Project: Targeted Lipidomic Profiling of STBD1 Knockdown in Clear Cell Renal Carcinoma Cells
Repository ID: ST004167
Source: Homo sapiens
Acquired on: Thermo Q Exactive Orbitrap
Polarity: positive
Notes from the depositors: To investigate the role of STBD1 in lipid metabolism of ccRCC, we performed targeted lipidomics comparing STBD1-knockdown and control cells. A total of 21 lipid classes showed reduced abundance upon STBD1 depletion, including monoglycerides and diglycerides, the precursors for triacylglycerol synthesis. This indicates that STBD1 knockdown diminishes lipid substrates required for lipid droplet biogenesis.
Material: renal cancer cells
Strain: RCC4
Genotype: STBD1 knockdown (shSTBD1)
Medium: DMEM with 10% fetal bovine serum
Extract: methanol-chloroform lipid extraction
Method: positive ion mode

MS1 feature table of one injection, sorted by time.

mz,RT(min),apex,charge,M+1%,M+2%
1043.8990,17.32,3.0e4,-,-,-
786.6018,17.32,2.8e4,-,-,-
443.4210,17.32,2.6e4,-,-,-
421.3526,17.32,2.6e4,-,-,-
328.3212,17.32,2.5e4,-,-,-
565.5210,17.35,3.1e4,-,-,-
280.2352,17.35,2.9e4,-,-,-
1000.9278,17.37,5.7e5,1,71,-
1064.9586,17.37,2.2e5,1,91,-
980.8710,17.37,1.7e5,-,-,-
1005.8840,17.37,9.8e4,-,-,-
1090.9745,17.37,9.6e4,1,82,-
1069.9153,17.37,3.1e4,-,-,-
245.1385,17.37,2.9e4,-,-,-
918.8861,17.40,6.6e5,1,71,-
922.8798,17.40,2.9e5,1,62,-
923.8409,17.40,2.2e5,-,-,-
953.8514,17.40,2.0e5,-,-,-
1038.9426,17.40,1.7e5,1,75,-
1026.9437,17.40,5.4e4,1,92,-
849.8279,17.43,5.0e5,-,-,-
537.5246,17.43,3.0e5,1,40,-
591.5719,17.43,2.8e5,-,-,-
563.5405,17.43,1.8e5,-,-,-
944.9019,17.43,1.4e5,1,73,-
712.7086,17.43,1.1e5,-,-,-
596.5971,17.43,7.1e4,-,-,-
298.2458,17.43,5.1e4,-,-,-
493.0178,17.43,3.6e4,-,-,-
330.3368,17.43,3.3e4,-,-,-
761.5893,17.43,3.2e4,-,-,-
513.4197,17.43,2.9e4,-,-,-
211.1330,17.43,2.4e4,-,-,-
845.9168,17.46,6.3e5,1,66,21
579.5355,17.46,4.5e5,1,42,-
1019.8985,17.46,4.2e5,1,76,-
1099.0371,17.46,9.6e4,1,86,-
1085.0207,17.46,5.8e4,1,85,-
309.2062,17.46,3.1e4,-,-,-
214.2530,17.46,2.7e4,-,-,-
555.5914,17.46,2.7e4,-,-,-
380.3374,17.46,2.6e4,-,-,-
716.2234,17.46,2.5e4,-,-,-
243.1592,17.46,2.5e4,-,-,-
1047.0051,17.48,4.7e5,1,62,-
1073.0215,17.48,3.2e5,1,75,-
689.6447,17.48,2.9e5,1,42,-
1032.9892,17.48,2.8e5,1,71,28
1059.0056,17.48,2.3e5,1,71,-
1040.9578,17.48,1.9e5,1,88,-
1030.9723,17.48,1.7e5,1,82,-
661.6134,17.48,1.0e5,1,50,-
578.5229,17.48,8.4e4,-,-,-
252.2039,17.48,4.3e4,-,-,-
318.3005,17.48,4.1e4,-,-,-
372.3475,17.48,4.1e4,-,-,-
253.1799,17.48,3.4e4,-,-,-
419.3159,17.48,3.0e4,-,-,-
281.2113,17.48,2.7e4,-,-,-
285.1701,17.48,2.6e4,-,-,-
251.1643,17.48,2.4e4,-,-,-
356.3526,17.48,2.4e4,-,-,-
455.3884,17.48,2.3e4,-,-,-
562.4031,17.48,2.3e4,-,-,-
941.8519,17.51,5.8e5,-,-,-
663.6290,17.51,2.3e5,-,-,-
862.8593,17.51,1.9e5,1,64,-
1020.9879,17.51,1.5e5,1,72,-
1006.9710,17.51,1.3e5,-,-,-
906.8860,17.51,1.2e5,1,71,-
276.1960,17.51,5.8e4,-,-,-
881.8740,17.51,4.6e4,-,-,-
576.4187,17.51,4.4e4,1,43,-
201.1487,17.51,3.1e4,-,-,-
217.1071,17.51,3.0e4,-,-,-
620.6138,17.54,5.0e5,-,-,-
1028.9590,17.54,2.3e5,1,68,-
1092.9909,17.54,7.9e4,1,81,-
607.6031,17.54,7.0e4,-,-,-
1002.9436,17.56,6.5e5,1,73,-
1066.9745,17.56,9.3e4,1,74,-
760.8278,17.56,8.8e4,-,-,-
946.9178,17.59,4.8e5,1,71,-
647.6346,17.59,4.7e5,-,-,-
950.9124,17.59,3.5e5,1,61,-
537.5247,17.59,1.9e5,-,-,-
972.9338,17.59,7.6e4,-,-,-
594.6560,17.59,7.1e4,-,-,-
674.6536,17.59,5.2e4,-,-,-
686.1975,17.59,5.2e4,2,78,-
1042.9750,17.62,5.7e5,1,74,31
621.6182,17.62,4.0e5,1,50,-
565.5561,17.62,2.8e5,1,42,-
1281.0541,17.62,1.9e5,1,94,-
630.6433,17.62,1.3e5,2,94,-
608.6715,17.62,1.0e5,-,-,-
1068.9895,17.62,8.7e4,1,95,-
327.2896,17.62,3.3e4,-,-,-
1021.9150,17.65,4.1e5,1,70,28
1101.0542,17.65,1.5e5,1,73,-
1087.0371,17.65,8.7e4,1,77,-
313.2013,17.65,2.4e4,-,-,-
969.8839,17.67,4.2e5,-,-,-
1075.0377,17.67,2.1e5,1,77,-
1061.0217,17.67,1.4e5,1,79,-
691.6606,17.67,1.3e5,-,-,-
1049.0215,17.67,1.2e5,-,-,-
1035.0040,17.67,1.2e5,1,62,-
663.6295,17.67,7.6e4,1,50,-
688.5216,17.67,2.5e4,-,-,-
890.8918,17.70,2.3e5,1,69,-
654.6778,17.70,3.5e4,2,95,-
1030.9751,17.73,1.5e5,1,77,-
1004.9595,17.76,2.9e5,1,68,-
675.6662,17.76,2.6e5,1,50,-
974.9496,17.76,2.0e5,-,-,-
953.8889,17.76,1.9e5,-,-,-
578.6304,17.76,1.8e5,2,75,-
978.9441,17.76,1.7e5,1,69,-
1156.2534,17.76,9.0e4,1,86,-
788.8597,17.76,5.3e4,-,-,-
948.9325,17.78,5.3e5,1,70,-
1071.0068,17.78,1.7e5,1,79,-
537.5249,17.78,1.1e5,-,-,-
565.5564,17.78,1.1e5,-,-,-
1098.0254,17.78,2.8e4,-,-,-
1044.9910,17.81,5.1e5,1,74,31
622.6874,17.81,5.2e4,-,-,-
627.6487,17.81,4.0e4,2,76,-
1023.9311,17.84,1.5e5,-,-,-
1089.0527,17.84,3.3e4,1,76,-
585.6385,17.89,3.9e4,-,-,-
976.9652,17.92,2.3e5,1,64,-
592.6465,17.92,7.4e4,2,69,-
636.7029,17.92,4.4e4,1,53,-
1073.0223,17.95,1.9e5,1,74,-
565.5562,17.95,8.1e4,-,-,-
1100.0419,17.95,6.4e4,-,-,-
1047.0065,17.98,2.6e5,1,76,30
677.6819,17.98,1.6e5,-,-,-
650.7187,17.98,9.4e4,1,51,-
1198.2638,18.00,7.8e4,1,94,-
599.6356,18.03,1.7e5,2,99,-
341.2689,18.03,2.2e4,-,-,-
664.7335,18.09,5.1e4,1,43,-
1075.0376,18.11,1.4e5,-,-,-
1101.0534,18.11,9.3e4,-,-,-
1077.0492,18.11,4.3e4,-,-,-
678.7498,18.17,9.5e4,1,41,-
692.7654,18.17,6.9e4,1,45,-
1103.0684,18.25,6.1e4,-,-,-
591.6380,18.34,3.5e5,2,90,-
1182.2687,18.34,1.6e5,1,85,-
720.7965,18.34,5.7e4,-,-,-
734.8122,18.34,4.1e4,-,-,-
599.6321,18.45,5.1e4,2,69,-
1198.2608,18.45,4.3e4,1,69,-
281.8428,18.53,3.8e4,-,-,-
399.7573,18.58,2.4e4,-,-,-
254.8237,18.61,5.5e4,-,-,-
225.2093,18.67,3.0e4,-,-,-
241.2220,18.69,3.1e4,-,-,-
314.7795,18.75,2.3e4,-,-,-
311.1266,18.78,2.4e4,-,-,-
256.8208,18.83,6.9e4,-,-,-
258.8179,18.89,3.4e4,-,-,-
719.2695,18.94,5.2e4,-,-,-
718.7676,18.97,3.3e4,-,-,-
469.4051,18.97,2.3e4,-,-,-
372.7383,19.27,2.5e4,-,-,-
718.7680,19.41,1.7e5,2,112,-
1436.5299,19.41,7.2e4,1,121,56
283.8399,19.44,3.9e4,-,-,-
381.2979,19.55,1.2e5,-,-,-
428.3852,19.58,4.2e4,-,-,-
239.2249,19.69,9.6e4,-,-,-
442.4009,19.74,4.0e4,1,31,-
217.0448,19.80,2.5e4,-,-,-
264.8526,19.88,2.9e4,-,-,-
392.7959,19.91,2.3e4,-,-,-
353.2668,19.96,7.3e4,-,-,-
445.1206,20.21,4.1e4,1,42,-
266.8496,20.24,2.9e4,-,-,-
413.2666,20.26,5.3e4,-,-,-
615.4879,20.26,3.7e4,-,-,-
400.8276,20.26,2.8e4,-,-,-
208.8911,20.29,3.4e4,-,-,-
217.1067,20.29,2.2e4,-,-,-
250.9879,20.32,2.5e5,-,-,-
228.1051,20.32,2.2e5,-,-,-
658.5107,20.32,6.5e4,-,-,-
206.8941,20.32,5.3e4,-,-,-
335.9785,20.32,3.5e4,-,-,-
382.3015,20.32,2.8e4,-,-,-
294.9519,20.35,6.0e5,-,-,-
272.9698,20.35,1.9e5,-,-,-
352.9105,20.35,2.4e4,-,-,-
332.8401,20.35,2.3e4,-,-,-
338.0927,20.37,4.4e5,1,6,-
570.4584,20.37,1.4e5,-,-,-
309.0410,20.37,4.5e4,-,-,-
425.1978,20.40,2.8e5,1,13,-
469.2244,20.40,4.9e4,-,-,-
265.0036,20.40,4.5e4,-,-,-
277.9103,20.40,4.1e4,-,-,-
410.1618,20.40,3.9e4,-,-,-
467.2450,20.40,3.8e4,-,-,-
685.4365,20.40,3.6e4,-,-,-
262.0504,20.40,3.1e4,-,-,-
243.0194,20.40,2.3e4,-,-,-
473.2653,20.42,2.0e5,1,26,-
455.2086,20.42,5.7e4,-,-,-
459.2495,20.42,5.3e4,-,-,-
345.8977,20.42,3.8e4,-,-,-
411.1821,20.42,2.8e4,-,-,-
229.1087,20.42,2.7e4,-,-,-
216.9228,20.45,2.0e5,-,-,-
412.8537,20.45,3.2e4,-,-,-
324.0771,20.45,3.2e4,-,-,-
402.8248,20.45,2.9e4,-,-,-
485.2018,20.45,2.6e4,-,-,-
438.1974,20.45,2.4e4,-,-,-
332.3314,20.45,2.4e4,-,-,-
350.2669,20.45,2.3e4,-,-,-
218.9198,20.48,6.8e4,-,-,-
410.8566,20.48,6.1e4,-,-,-
243.9417,20.48,4.9e4,-,-,-
304.3001,20.48,4.8e4,-,-,-
614.8192,20.48,4.7e4,-,-,-
478.8444,20.48,4.7e4,-,-,-
546.8315,20.48,3.8e4,-,-,-
494.0252,20.51,6.5e5,2,84,-
987.0430,20.51,4.8e5,1,75,-
420.8852,20.51,1.9e5,-,-,-
732.7460,20.51,1.5e5,1,54,-
352.8977,20.51,1.5e5,-,-,-
488.8729,20.51,1.4e5,-,-,-
692.8351,20.51,1.4e5,-,-,-
295.9567,20.51,1.2e5,-,-,-
556.8605,20.51,1.0e5,-,-,-
365.1057,20.51,6.5e4,-,-,-
422.8820,20.51,6.1e4,-,-,-
750.7927,20.51,5.5e4,-,-,-
465.4532,20.51,5.4e4,-,-,-
310.0087,20.51,4.7e4,-,-,-
682.8065,20.51,4.6e4,-,-,-
354.8946,20.51,4.4e4,-,-,-
490.8701,20.51,4.3e4,-,-,-
270.2429,20.51,3.4e4,-,-,-
515.8919,20.51,3.0e4,-,-,-
583.8802,20.51,2.6e4,-,-,-
270.9778,20.51,2.4e4,-,-,-
481.8730,20.51,2.3e4,-,-,-
803.7828,20.54,6.7e5,1,54,-
850.7180,20.54,5.1e5,1,73,56
750.7564,20.54,4.8e5,-,-,-
402.3950,20.54,4.7e5,-,-,-
679.7194,20.54,4.7e5,1,49,-
803.8195,20.54,4.5e5,1,51,-
833.8296,20.54,3.5e5,1,50,-
825.7651,20.54,2.9e5,1,53,-
819.7779,20.54,2.4e5,1,73,-
836.8298,20.54,2.4e5,1,62,-
551.5019,20.54,2.2e5,1,39,-
512.0260,20.54,2.1e5,-,-,-
787.7884,20.54,1.9e5,-,-,-
624.8478,20.54,1.3e5,-,-,-
968.7997,20.54,1.2e5,-,-,-
760.8229,20.54,1.1e5,-,-,-
817.7634,20.54,1.1e5,-,-,-
571.4605,20.54,1.0e5,-,-,-
746.7612,20.54,9.7e4,-,-,-
242.9255,20.54,9.7e4,-,-,-
764.7369,20.54,9.6e4,-,-,-
896.7986,20.54,9.0e4,-,-,-
446.8881,20.54,8.6e4,-,-,-
772.7381,20.54,8.2e4,-,-,-
964.7852,20.54,7.6e4,-,-,-
830.8069,20.54,7.5e4,-,-,-
378.9005,20.54,7.1e4,-,-,-
808.8195,20.54,6.7e4,-,-,-
242.1206,20.54,5.8e4,-,-,-
227.2005,20.54,5.7e4,-,-,-
854.8140,20.54,5.5e4,-,-,-
516.4258,20.54,4.9e4,-,-,-
560.8724,20.54,4.7e4,-,-,-
582.8636,20.54,4.5e4,-,-,-
822.7944,20.54,4.4e4,-,-,-
447.9044,20.54,4.1e4,-,-,-
261.1310,20.54,4.1e4,-,-,-
718.7383,20.54,4.0e4,-,-,-
718.8381,20.54,4.0e4,-,-,-
777.8120,20.54,3.9e4,-,-,-
443.3350,20.54,3.7e4,-,-,-
626.8455,20.54,3.6e4,-,-,-
651.8665,20.54,3.5e4,-,-,-
327.2016,20.54,3.4e4,-,-,-
819.8126,20.54,3.3e4,-,-,-
719.8535,20.54,3.3e4,-,-,-
379.9168,20.54,3.2e4,-,-,-
762.8218,20.54,3.2e4,-,-,-
577.5192,20.54,3.0e4,-,-,-
430.9142,20.56,6.8e5,1,9,2
362.9264,20.56,6.5e5,1,5,-
498.9017,20.56,4.5e5,1,7,-
566.8893,20.56,4.0e5,1,11,-
702.8642,20.56,3.9e5,1,10,-
634.8764,20.56,3.7e5,1,9,-
770.8518,20.56,3.2e5,1,13,-
838.8388,20.56,3.0e5,-,-,-
294.9391,20.56,1.2e5,-,-,-
828.8111,20.56,7.9e4,-,-,-
1178.7770,20.56,7.5e4,-,-,-
424.8974,20.56,6.7e4,-,-,-
1032.7738,20.56,5.6e4,-,-,-
1100.7613,20.56,4.5e4,-,-,-
558.8572,20.56,3.8e4,-,-,-
1236.7395,20.56,3.6e4,-,-,-
694.8324,20.56,3.5e4,-,-,-
898.7968,20.56,3.4e4,-,-,-
1102.7578,20.56,3.4e4,-,-,-
1168.7476,20.56,3.3e4,-,-,-
514.8758,20.56,2.9e4,-,-,-
923.8153,20.56,2.4e4,-,-,-
906.8270,20.59,2.1e5,-,-,-
974.8148,20.59,1.7e5,-,-,-
1042.8024,20.59,1.2e5,-,-,-
1110.7903,20.59,1.2e5,-,-,-
1246.7659,20.59,5.7e4,-,-,-
217.1046,20.59,4.2e4,-,-,-
696.8475,20.59,4.0e4,-,-,-
608.8778,20.59,3.8e4,-,-,-
406.2547,20.59,3.6e4,-,-,-
764.8356,20.59,3.0e4,-,-,-
900.8092,20.59,2.5e4,-,-,-
453.1682,20.61,6.5e4,1,25,-
232.1157,20.61,3.8e4,-,-,-
901.8130,20.61,2.4e4,-,-,-
572.8462,20.64,1.1e5,-,-,-
844.7959,20.64,7.9e4,1,17,-
776.8081,20.64,7.8e4,-,-,-
232.9080,20.64,7.8e4,-,-,-
912.7826,20.64,6.4e4,1,27,-
980.7698,20.64,4.8e4,1,34,-
1048.7580,20.64,3.9e4,-,-,-
1116.7463,20.64,3.0e4,-,-,-
1184.7337,20.64,2.9e4,-,-,-
698.7922,20.64,2.6e4,-,-,-
436.8708,20.67,1.3e5,-,-,-
504.8584,20.67,1.2e5,-,-,-
300.8956,20.67,1.2e5,-,-,-
368.8830,20.67,1.1e5,-,-,-
640.8337,20.67,9.8e4,-,-,-
708.8210,20.67,9.1e4,1,11,-
510.8145,20.67,2.9e4,-,-,-
374.8394,20.67,2.8e4,-,-,-
578.8027,20.67,2.7e4,-,-,-
442.8268,20.67,2.6e4,-,-,-
646.7905,20.67,2.3e4,-,-,-
494.8295,20.67,2.3e4,-,-,-
306.8522,20.69,7.2e4,-,-,-
284.8704,20.69,2.6e4,-,-,-
562.8174,20.69,2.4e4,-,-,-
362.8662,20.72,2.6e4,-,-,-
322.8873,20.84,2.9e4,-,-,-
